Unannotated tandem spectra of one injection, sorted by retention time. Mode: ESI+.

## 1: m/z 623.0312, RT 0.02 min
S (20-100%)	393.9694, 455.9898, 475.9938, 477.9895, 540.0062, 558.0181, 623.0328
M (5-20%)	289.9430, 290.9255, 331.9524, 351.9606, 353.9579, 395.9643, 413.9751, 415.9710, 457.9789, 541.0103
W (0-5%)	287.9482, 291.9397, 333.9482, 559.0120

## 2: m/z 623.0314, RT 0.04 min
S (20-100%)	393.9689, 475.9930, 477.9882, 540.0055, 558.0158, 623.0314
M (5-20%)	289.9426, 331.9508, 351.9616, 413.9803, 415.9729, 455.9900, 457.9812, 478.9836, 541.0065, 559.0214
W (0-5%)	287.9467, 353.9522, 373.9600, 395.9670

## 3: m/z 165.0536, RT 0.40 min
S (20-100%)	103.0534, 120.0788
M (5-20%)	104.0560, 121.0844
W (0-5%)	95.0448

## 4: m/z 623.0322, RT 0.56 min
S (20-100%)	475.9926, 477.9893, 540.0062, 558.0190, 623.0323
M (5-20%)	289.9468, 290.9304, 331.9559, 351.9573, 393.9671, 413.9786, 415.9718, 455.9861, 457.9850, 478.9868, 541.0103
W (0-5%)	269.9399, 287.9466, 309.9550, 329.9520, 352.9381, 353.9385, 395.9676

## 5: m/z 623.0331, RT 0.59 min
S (20-100%)	393.9699, 455.9865, 475.9905, 477.9864, 540.0064, 558.0146, 623.0344
M (5-20%)	125.9915, 269.9346, 287.9461, 289.9407, 290.9281, 331.9506, 333.9482, 351.9603, 353.9567, 395.9658, 413.9781, 415.9731, 457.9825, 478.9922, 539.9055, 541.0134
W (0-5%)	291.9365, 311.9488, 329.9574, 352.9478, 373.9596

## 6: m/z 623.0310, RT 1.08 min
S (20-100%)	393.9688, 475.9913, 477.9900, 540.0067, 558.0159, 623.0331
M (5-20%)	289.9412, 290.9270, 331.9543, 351.9600, 353.9559, 413.9762, 415.9716, 455.9856, 457.9783, 478.9790, 541.0087
W (0-5%)	125.9919, 287.9460, 373.9655, 395.9612

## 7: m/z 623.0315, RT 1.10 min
S (20-100%)	393.9698, 475.9926, 477.9885, 540.0060, 558.0160, 623.0306
M (5-20%)	289.9437, 331.9538, 333.9482, 351.9571, 413.9769, 415.9726, 455.9870, 457.9868, 478.9868, 541.0088
W (0-5%)	287.9489, 290.9272, 291.9393, 309.9512, 353.9536, 395.9625, 559.0190

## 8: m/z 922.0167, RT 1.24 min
S (20-100%)	922.0106
M (5-20%)	282.0239, 429.8774, 569.9799

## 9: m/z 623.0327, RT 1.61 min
S (20-100%)	393.9685, 455.9871, 475.9934, 477.9896, 540.0065, 558.0176, 623.0320
M (5-20%)	289.9432, 291.9386, 309.9563, 331.9538, 351.9606, 353.9567, 413.9758, 415.9702, 457.9839, 541.0145, 559.0176
W (0-5%)	125.9900, 245.9351, 247.9349, 290.9311, 333.9437, 395.9652, 411.9827, 478.9912

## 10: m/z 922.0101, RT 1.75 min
S (20-100%)	922.0089
M (5-20%)	261.0267, 266.0978, 789.6611

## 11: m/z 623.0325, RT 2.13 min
S (20-100%)	393.9731, 455.9863, 475.9929, 477.9882, 540.0057, 558.0182, 623.0328
M (5-20%)	289.9413, 331.9513, 351.9590, 353.9579, 411.9789, 413.9756, 415.9715, 457.9870, 541.0101
W (0-5%)	287.9496, 290.9249, 291.9375, 329.9597, 352.9464, 373.9625, 475.9352, 479.0037, 559.0210

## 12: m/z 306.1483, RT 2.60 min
S (20-100%)	199.1220, 214.1103, 227.1179, 273.1235, 287.1379
M (5-20%)	185.1071, 186.1158, 200.1227, 204.0464, 215.1122, 227.0711, 228.1192, 245.1228, 255.1136, 259.1424, 260.1436, 274.1300, 288.1351, 290.1247
W (0-5%)	136.0367, 184.0868, 187.1133, 198.1129, 199.0896, 213.1033, 229.1183, 232.1185, 306.1494

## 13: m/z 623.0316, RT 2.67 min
S (20-100%)	393.9691, 477.9879, 540.0060, 558.0188, 623.0305
M (5-20%)	287.9488, 289.9405, 331.9526, 351.9596, 353.9600, 395.9645, 413.9745, 415.9721, 455.9864, 457.9897, 475.9921, 478.9867, 541.0134
W (0-5%)	269.9351, 290.9254, 311.9490, 373.9705, 391.9762

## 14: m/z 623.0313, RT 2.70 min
S (20-100%)	393.9699, 455.9864, 475.9960, 477.9875, 540.0070, 558.0142, 623.0314
M (5-20%)	287.9504, 289.9446, 290.9241, 331.9535, 351.9569, 373.9637, 395.9622, 413.9776, 415.9733, 457.9851, 541.0066
W (0-5%)	269.9392, 309.9507, 329.9564, 352.9422, 353.9511, 478.9894

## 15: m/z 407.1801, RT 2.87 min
S (20-100%)	301.1129, 347.1226
M (5-20%)	122.0571, 132.0581, 152.0744, 164.0691, 180.0342, 191.0898, 195.1201, 209.0956, 213.0977, 217.0926, 217.1313, 231.1100, 241.0794, 245.1334, 259.1128, 261.0866, 271.1046, 273.1135, 302.1165, 319.1031, 320.1609, 339.2139, 348.1071, 348.1350, 359.2477, 365.1393

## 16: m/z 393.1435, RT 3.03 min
S (20-100%)	188.0781, 259.0803, 393.1382
M (5-20%)	144.1064, 149.0178, 152.0597, 186.0610, 214.0679, 224.0884, 232.0717, 234.0852, 238.0292, 244.1236, 259.0016, 260.0964, 261.0712, 313.0716, 314.1210, 332.0992, 375.1389
W (0-5%)	214.1772, 216.0760, 233.0732, 241.0708, 287.1564, 332.1344, 374.0901, 377.1097

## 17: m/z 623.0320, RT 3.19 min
S (20-100%)	393.9689, 475.9927, 477.9890, 540.0057, 558.0145, 623.0300
M (5-20%)	269.9380, 289.9429, 290.9245, 331.9546, 333.9466, 351.9611, 413.9761, 415.9749, 455.9886, 457.9822, 541.0076
W (0-5%)	287.9445, 291.9372, 329.9564, 352.9433, 353.9483, 395.9650, 414.9571, 416.9641, 478.9873, 559.0213

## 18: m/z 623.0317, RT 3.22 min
S (20-100%)	393.9688, 455.9861, 475.9936, 477.9898, 540.0054, 558.0162, 623.0334
M (5-20%)	269.9364, 289.9428, 331.9538, 351.9599, 413.9780, 415.9737, 457.9865, 478.9855, 541.0071
W (0-5%)	125.9901, 245.9381, 287.9491, 290.9268, 291.9390, 349.9641, 353.9579, 373.9638, 395.9706, 559.0200

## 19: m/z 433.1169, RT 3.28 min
S (20-100%)	271.0598
M (5-20%)	130.0478, 147.1136, 159.0613, 180.0688, 212.0232, 216.0521, 216.1212, 228.0850, 272.0589, 306.1445, 333.9586, 404.1164, 431.2603
W (0-5%)	144.0615, 165.0441, 169.0601, 255.0728, 256.0986, 283.1047, 292.0382, 315.1347, 429.2608

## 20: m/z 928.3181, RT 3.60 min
S (20-100%)	928.3188
M (5-20%)	926.2994
W (0-5%)	205.0860, 251.0115, 283.1031, 301.1184, 317.0579, 351.0673, 363.0520, 378.0417, 403.1614, 443.0544, 512.8279, 518.2690, 559.2325, 566.2717, 577.2448, 674.2418, 770.7730, 855.2687, 926.2480

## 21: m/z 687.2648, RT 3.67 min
S (20-100%)	323.0995, 355.1243
M (5-20%)	102.0596, 131.0859, 158.1196, 164.0674, 180.0635, 225.0372, 239.0785, 241.1035, 255.1068, 279.1071, 289.1033, 298.1196, 311.1115, 320.9597, 323.0007, 324.0892, 339.1585, 355.0320, 355.0602, 356.0853, 356.1261, 361.0163, 369.2105, 411.1895, 540.2072, 623.0182

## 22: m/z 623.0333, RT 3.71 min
S (20-100%)	393.9710, 455.9897, 475.9953, 477.9920, 540.0062, 558.0204, 623.0326
M (5-20%)	287.9470, 289.9398, 331.9523, 351.9598, 413.9784, 415.9724, 457.9852, 478.9830, 541.0114
W (0-5%)	269.9373, 290.9279, 291.9399, 329.9543, 352.9518, 353.9526, 373.9634, 395.9648

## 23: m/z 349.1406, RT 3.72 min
S (20-100%)	201.1012, 229.0990, 243.1134, 257.0931, 271.1078
M (5-20%)	105.0710, 162.0586, 172.0780, 176.0615, 187.0684, 187.0877, 188.0756, 202.0850, 202.1122, 212.0830, 213.0579, 215.1284, 227.1228, 230.1016, 231.1013, 255.1108, 256.1114, 258.0805, 259.1096, 271.0619, 272.1042, 273.0982, 300.1077

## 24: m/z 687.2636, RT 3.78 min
S (20-100%)	323.0970, 337.1142, 355.1227
M (5-20%)	283.1039, 324.1036, 338.1187, 356.0995, 356.1349
W (0-5%)	279.1005, 357.1086, 554.2566

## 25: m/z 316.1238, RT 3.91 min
S (20-100%)	199.1226, 213.0986, 227.1157, 228.1210, 240.0880, 241.0950, 255.1110, 269.1267
M (5-20%)	134.0573, 172.0806, 184.0927, 184.1129, 185.1064, 197.0787, 199.0829, 200.1207, 206.0831, 210.0919, 212.0916, 213.1359, 214.1051, 226.1078, 228.0868, 255.0708, 256.0927, 270.1336, 287.0975, 287.1364

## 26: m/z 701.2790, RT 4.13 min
S (20-100%)	337.1131, 338.1137, 355.1266, 369.1404
M (5-20%)	220.0572, 224.0900, 279.1134, 311.1358, 356.1279, 356.1856, 370.1468
W (0-5%)	261.0930

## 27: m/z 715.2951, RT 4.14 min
S (20-100%)	337.1139, 338.1181, 369.1401
M (5-20%)	370.1418

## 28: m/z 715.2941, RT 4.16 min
S (20-100%)	337.1139, 369.1399
M (5-20%)	338.1174, 370.1428

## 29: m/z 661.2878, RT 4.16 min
S (20-100%)	255.1126, 256.1138, 283.1079, 315.1323
M (5-20%)	215.1221, 241.1000, 316.1320, 329.1519
W (0-5%)	240.0907, 242.0981, 284.0993, 317.1588, 329.1190

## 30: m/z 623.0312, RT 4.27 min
S (20-100%)	393.9716, 455.9871, 475.9926, 477.9891, 540.0053, 558.0156, 623.0311
M (5-20%)	331.9538, 351.9598, 413.9771, 415.9733, 457.9860, 478.9868, 541.0090
W (0-5%)	269.9364, 289.9398, 291.9397, 309.9507, 311.9443, 329.9571, 333.9508, 353.9567, 391.9747, 395.9652

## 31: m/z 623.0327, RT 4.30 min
S (20-100%)	393.9688, 455.9845, 475.9909, 477.9894, 540.0065, 558.0129, 623.0320
M (5-20%)	269.9353, 289.9429, 290.9271, 331.9526, 351.9612, 373.9625, 413.9762, 415.9710, 457.9865, 478.9837, 541.0103
W (0-5%)	125.9910, 287.9450, 291.9364, 329.9640, 416.9593

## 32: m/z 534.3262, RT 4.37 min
S (20-100%)	250.2522, 262.2526, 263.2561, 280.2615, 304.2599, 322.2704
M (5-20%)	141.0174, 148.0031, 245.2255, 281.2633, 292.2581, 305.2649, 323.2760, 340.2835, 462.2775, 518.2323
W (0-5%)	135.1130, 175.1415, 208.0595, 264.2601, 293.2776, 306.2656, 484.2512, 502.2501

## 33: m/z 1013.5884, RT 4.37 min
S (20-100%)	462.2660, 463.2709, 480.2754, 481.2768, 498.2841, 520.2665
M (5-20%)	126.0199, 208.0632, 337.2535, 338.2528, 464.2772, 482.2726, 499.2953, 500.3012, 521.2750
W (0-5%)	255.2151, 516.3209, 517.3074

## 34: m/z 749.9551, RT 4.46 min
S (20-100%)	464.2810, 465.2846
M (5-20%)	466.2823, 482.2926

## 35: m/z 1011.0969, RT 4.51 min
S (20-100%)	464.2820, 465.2850, 482.2930, 522.2853, 523.2863
M (5-20%)	466.2821, 483.2957, 500.3027, 504.2743, 524.2855, 999.5953
W (0-5%)	501.3087, 1000.6046

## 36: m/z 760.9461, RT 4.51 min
S (20-100%)	464.2796, 465.2841, 486.2622, 504.2752, 522.2856
M (5-20%)	466.2799, 482.2926, 487.2696, 505.2784, 523.2879, 524.2903
W (0-5%)	483.2966

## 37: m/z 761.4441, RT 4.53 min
S (20-100%)	464.2816, 465.2853, 486.2617, 504.2732, 522.2841
M (5-20%)	466.2858, 482.2923, 487.2700, 505.2751, 523.2882
W (0-5%)	483.2962, 524.2808

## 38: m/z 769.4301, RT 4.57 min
S (20-100%)	464.2812, 465.2829, 522.2855
M (5-20%)	466.2800, 482.2908, 486.2688, 502.2282, 504.2696, 523.2833
W (0-5%)	201.1616, 339.2685, 464.1713

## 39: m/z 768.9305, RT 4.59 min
S (20-100%)	464.2816, 465.2893, 522.2907
M (5-20%)	201.1612, 340.2675, 466.2830, 482.2937, 486.2587, 502.2308, 504.2739
W (0-5%)	126.0248, 339.2692, 523.2833

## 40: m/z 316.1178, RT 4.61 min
S (20-100%)	226.0724, 227.0839, 227.1157, 240.0887, 241.0951, 255.1119, 256.0961
M (5-20%)	162.0497, 185.0952, 186.0902, 187.0953, 197.0678, 198.0622, 198.0878, 199.1288, 210.0908, 212.0949, 213.0955, 214.0692, 214.1023, 222.0824, 225.0699, 228.1036, 229.0932, 239.0835, 242.0993, 257.0944, 283.1045

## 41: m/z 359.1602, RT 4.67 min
S (20-100%)	281.1273
M (5-20%)	157.0895, 162.0573, 162.0906, 169.0925, 176.1074, 239.0935, 240.1051, 251.0390, 253.0929, 253.1308, 255.1179, 256.1010, 266.1107, 267.0965, 272.0950, 282.1229, 287.0988, 301.1182, 329.1132, 341.1590, 359.1628
W (0-5%)	124.0441, 132.0741, 227.0964, 257.0216, 303.1662, 329.0584

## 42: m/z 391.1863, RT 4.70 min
S (20-100%)	229.0965, 243.1130, 271.1059
M (5-20%)	159.0874, 186.0910, 187.0900, 188.0701, 201.1016, 214.0748, 230.0895, 238.1129, 240.0643, 241.0970, 255.1162, 257.0883, 272.1125, 273.1106, 299.0968, 301.1176, 303.1345, 329.1097
W (0-5%)	188.0966, 195.1199, 202.1031, 215.1021, 229.0245, 242.0966

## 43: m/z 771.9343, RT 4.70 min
S (20-100%)	464.2813, 465.2845, 504.2769, 522.2841, 523.2812
M (5-20%)	465.2053, 466.2814, 482.2869, 486.2603, 487.2612, 502.2324, 524.2980, 544.2670
W (0-5%)	201.1566, 488.2632, 505.2660, 506.2769, 522.1605, 545.2746

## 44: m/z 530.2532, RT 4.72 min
S (20-100%)	129.0677, 145.0582, 199.0706, 211.0685, 222.1855, 223.1664, 239.1468, 240.1874, 263.1445, 280.1714, 308.1679, 309.1624, 336.2546, 455.2184
M (5-20%)	130.0490, 139.0226, 155.1417, 162.0247, 237.1666, 246.1806, 262.1802, 264.1480, 281.1731, 298.1876, 299.1883, 318.2450, 401.2079, 518.1934

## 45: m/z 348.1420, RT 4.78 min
S (20-100%)	162.0547, 188.0695, 214.0822, 228.1027, 256.0960
M (5-20%)	109.1044, 153.0564, 159.1184, 180.0772, 183.0349, 186.0932, 196.0790, 200.1084, 211.1485, 215.0808, 227.0688, 228.0643, 229.0955, 242.0679, 255.1150, 257.0968, 258.1032, 284.0753, 284.0921, 287.0892, 316.0962, 316.1197, 331.0717

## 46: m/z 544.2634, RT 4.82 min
S (20-100%)	544.2643
M (5-20%)	267.1497, 338.1230, 542.2446
W (0-5%)	125.9963, 126.0255, 131.0534, 133.0878, 149.1370, 150.0620, 167.0649, 228.1163, 255.1026, 256.2085, 265.0950, 287.1313, 339.1150, 371.0877, 371.1306, 376.0949, 388.1056, 403.1922, 404.1675, 444.2686, 504.3007, 526.2777

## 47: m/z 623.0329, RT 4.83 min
S (20-100%)	393.9696, 455.9873, 475.9931, 477.9891, 540.0068, 558.0154, 623.0319
M (5-20%)	289.9427, 291.9378, 331.9538, 351.9590, 353.9495, 373.9650, 395.9656, 413.9775, 415.9698, 457.9829, 478.9878, 541.0043
W (0-5%)	125.9920, 245.9370, 269.9340, 287.9444, 292.9240, 309.9514, 333.9492, 352.9451, 559.0215

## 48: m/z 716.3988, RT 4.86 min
S (20-100%)	104.1078, 184.0720, 540.3560
M (5-20%)	104.0827, 136.0825, 262.1057, 329.1296, 504.3567, 522.2731, 522.3474, 699.3980
W (0-5%)	110.1022, 148.0036, 182.0897, 186.0829, 213.0573, 283.1273, 327.0904, 385.1448, 396.1374, 413.2073, 499.2248, 523.3318, 541.3199, 542.2325, 683.2318

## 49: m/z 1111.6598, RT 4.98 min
S (20-100%)	502.2994, 503.2987, 520.3104, 521.3128, 538.3176
M (5-20%)	236.0570, 504.2991, 522.3136, 523.3133, 539.3356, 540.3412, 556.3318, 578.3095, 600.2825
W (0-5%)	464.2829, 560.3058

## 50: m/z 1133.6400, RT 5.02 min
S (20-100%)	542.2926, 560.3016, 561.3054, 578.3118, 579.3116
M (5-20%)	502.3007, 503.3015, 520.3121, 521.3162, 522.3098, 538.3207, 543.2910, 562.2999, 580.3165
W (0-5%)	556.3229, 578.1550

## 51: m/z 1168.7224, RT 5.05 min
S (20-100%)	502.2974, 503.3000, 520.3078, 521.3129, 538.3198
M (5-20%)	522.3058, 539.3236, 556.3193, 578.3112, 600.2875
W (0-5%)	383.3311, 504.2968, 539.2769

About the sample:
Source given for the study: animalia
MS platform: maXis
Preparation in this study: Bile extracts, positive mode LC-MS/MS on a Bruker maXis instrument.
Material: bile
Method: positive mode LC-MS/MS, maXis
Study: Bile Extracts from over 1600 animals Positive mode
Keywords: Bile Acids, Animals, Bile Salts
Accession: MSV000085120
